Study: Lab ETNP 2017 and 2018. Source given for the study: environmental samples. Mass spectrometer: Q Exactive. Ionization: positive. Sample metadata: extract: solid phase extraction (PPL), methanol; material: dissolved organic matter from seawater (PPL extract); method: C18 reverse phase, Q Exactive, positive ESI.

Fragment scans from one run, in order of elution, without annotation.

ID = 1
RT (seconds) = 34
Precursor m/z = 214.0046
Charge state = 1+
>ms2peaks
84.9597|5; 95.0491|3; 141.0005|22; 158.0271|10; 162.9940|9; 172.9779|10; 190.9521|4; 190.9888|100;
208.9561|16; 214.0044|6
//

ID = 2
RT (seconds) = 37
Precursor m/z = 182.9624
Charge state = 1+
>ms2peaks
80.9480|100; 84.9598|5; 117.9905|7; 118.9913|19; 124.8972|20; 136.0008|5; 137.0019|15
//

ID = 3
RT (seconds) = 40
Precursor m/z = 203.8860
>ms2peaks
101.0250|27; 120.8782|26; 128.0189|14; 161.9391|14; 162.9409|56; 179.9494|18; 180.9515|100; 180.9818|35;
198.9252|14; 198.9923|30
//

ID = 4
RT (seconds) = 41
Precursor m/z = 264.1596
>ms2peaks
80.9480|5; 84.9598|22; 124.8974|7; 126.8951|5; 217.9024|7; 226.9302|5; 240.9120|6; 258.8522|6;
258.9272|6; 264.1599|100
//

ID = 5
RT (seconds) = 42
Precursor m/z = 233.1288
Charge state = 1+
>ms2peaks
80.9480|70; 84.9598|14; 118.8804|18; 159.9055|3; 177.9180|13; 188.1444|4; 195.9292|10; 209.9560|41;
233.1281|100
//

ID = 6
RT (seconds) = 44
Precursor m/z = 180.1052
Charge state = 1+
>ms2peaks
82.0139|1; 96.9952|16; 100.0243|9; 118.0351|3; 120.8783|26; 157.0176|3; 161.9404|3; 180.1048|100
//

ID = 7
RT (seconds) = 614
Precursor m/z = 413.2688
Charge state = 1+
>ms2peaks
77.0381|4; 80.9479|7; 81.0699|6; 130.1648|5; 199.1125|5; 310.8249|5; 326.9728|7; 333.2775|7;
413.2700|100
//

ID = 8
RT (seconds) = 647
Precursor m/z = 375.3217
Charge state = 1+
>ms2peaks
91.0003|58; 95.0858|86; 109.1012|100; 111.1167|59; 119.1137|54; 123.1168|86; 212.9439|70; 223.9218|65;
360.0230|73
//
